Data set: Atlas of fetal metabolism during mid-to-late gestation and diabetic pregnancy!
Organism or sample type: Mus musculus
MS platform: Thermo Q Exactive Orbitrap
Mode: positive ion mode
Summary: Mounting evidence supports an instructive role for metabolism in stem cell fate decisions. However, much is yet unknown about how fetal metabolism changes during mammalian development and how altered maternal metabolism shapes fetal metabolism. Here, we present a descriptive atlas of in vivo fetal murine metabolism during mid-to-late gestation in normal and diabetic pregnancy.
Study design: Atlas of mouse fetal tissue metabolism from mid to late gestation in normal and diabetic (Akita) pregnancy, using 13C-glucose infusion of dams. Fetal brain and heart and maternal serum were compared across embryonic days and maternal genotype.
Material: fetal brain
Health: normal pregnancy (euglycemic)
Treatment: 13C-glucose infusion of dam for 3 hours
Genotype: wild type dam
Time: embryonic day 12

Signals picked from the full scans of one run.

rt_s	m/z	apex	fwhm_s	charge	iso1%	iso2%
1467	209.1527	4.2e3	72	-	-	-
1467	319.1649	4.1e3	33	-	-	-
1471	194.1533	1.0e4	58	-	-	-
1471	230.1297	5.4e3	29	-	-	-
1471	238.1986	4.4e3	76	-	-	-
1471	137.0705	3.9e3	62	-	-	-
1471	342.1683	3.8e3	36	-	-	-
1471	251.1264	3.7e3	51	-	-	-
1474	215.1381	4.4e3	103	-	-	-
1478	323.1684	5.2e3	115	-	-	-
1478	224.0906	4.4e3	90	-	-	-
1482	147.1123	4.3e3	43	-	-	-
1482	81.0174	4.2e3	43	-	-	-
1485	299.1589	4.3e3	25	-	-	-
1489	171.1717	8.5e3	104	-	-	-
1489	198.1483	4.9e3	71	-	-	-
1493	179.1060	4.9e3	153	-	-	-
1493	177.0852	4.4e3	104	-	-	-
1493	130.0496	3.9e3	14	-	-	-
1496	243.1943	5.2e3	129	-	-	-
1496	225.1948	3.7e3	25	-	-	-
1500	258.2780	5.6e3	54	-	-	-
1500	380.3350	5.0e3	36	-	-	-
1500	170.0808	4.9e3	97	-	-	-
1500	232.1898	4.7e3	46	-	-	-
1503	171.1193	7.9e3	251	-	-	-
1503	241.2154	4.7e3	122	-	-	-
1503	468.3872	4.2e3	83	-	-	-
1507	218.1095	4.7e3	57	-	-	-
1507	373.0230	4.3e3	22	-	-	-
1510	134.0806	5.0e3	43	-	-	-
1510	268.1531	5.0e3	49	-	-	-
1510	324.1426	4.9e3	68	-	-	-
1510	209.0593	4.9e3	28	-	-	-
1510	241.1787	4.9e3	53	-	-	-
1510	139.0862	4.7e3	116	-	-	-
1510	246.1689	4.7e3	32	-	-	-
1510	199.0961	4.6e3	121	-	-	-
1510	452.3924	4.5e3	86	-	-	-
1510	309.1795	4.4e3	106	-	-	-
1510	167.0811	4.4e3	142	-	-	-
1514	327.0764	6.6e3	64	-	-	-
1514	195.1371	4.3e3	21	-	-	-
1514	269.2097	4.2e3	28	-	-	-
1517	212.1312	1.2e4	42	-	-	-
1517	219.1947	5.5e3	143	-	-	-
1517	231.1580	5.2e3	166	-	-	-
1517	212.1209	5.0e3	66	-	-	-
1517	223.1681	5.0e3	89	-	-	-
1517	177.1479	4.5e3	142	-	-	-
1517	138.0909	4.5e3	85	-	-	-
1521	226.1216	5.5e3	24	-	-	-
1521	245.2098	4.8e3	85	-	-	-
1524	230.2470	5.8e4	42	1	14	-
1524	394.0442	5.6e3	177	-	-	-
1524	251.1266	5.4e3	123	-	-	-
1524	319.1649	5.0e3	57	-	-	-
1524	148.0962	4.1e3	35	-	-	-
1528	205.1428	4.7e3	107	-	-	-
1528	196.1253	4.2e3	42	-	-	-
1528	225.1951	4.0e3	25	-	-	-
1531	159.1487	8.8e3	223	-	-	-
1531	409.2427	5.6e3	146	-	-	-
1531	254.1488	4.7e3	49	-	-	-
1531	192.1378	4.6e3	60	-	-	-
1535	304.2986	1.4e4	53	-	-	-
1538	424.3612	5.2e3	122	-	-	-
1538	380.3356	4.5e3	32	-	-	-
1542	171.1044	6.6e3	74	-	-	-
1542	341.2166	6.0e3	116	-	-	-
1542	140.0701	4.5e3	167	-	-	-
1545	84.0811	5.8e3	171	-	-	-
1549	212.0741	1.1e4	102	-	-	-
1549	241.2156	4.9e3	21	-	-	-
1549	155.0809	4.4e3	49	-	-	-
1552	89.0712	4.6e3	28	-	-	-
1556	202.2158	2.3e4	42	-	-	-
1559	213.0938	2.0e4	139	-	-	-
1559	212.0629	2.0e4	32	-	-	-
1559	171.1051	5.7e3	42	-	-	-
1559	383.2023	5.1e3	120	-	-	-
1559	137.0246	4.2e3	24	-	-	-
1563	194.1533	7.7e3	67	-	-	-
1563	170.0808	4.8e3	66	-	-	-
1563	185.1278	4.4e3	49	-	-	-
1563	111.0805	4.3e3	85	-	-	-
1566	228.2677	8.2e3	88	-	-	-
1566	490.9781	6.7e3	38	-	-	-
1566	247.2256	4.6e3	92	-	-	-
1570	319.1651	5.1e3	38	-	-	-
1570	229.1259	4.9e3	131	-	-	-
1570	361.1739	4.5e3	28	-	-	-
1570	103.0867	4.5e3	24	-	-	-
1570	119.0854	4.2e3	42	-	-	-
1573	224.0907	5.6e3	35	-	-	-
1573	110.0601	4.6e3	175	-	-	-
1573	269.2099	4.4e3	35	-	-	-
1580	212.1773	3.8e4	102	-	-	-
1580	143.0698	4.7e3	38	-	-	-
1580	238.1989	4.6e3	60	-	-	-
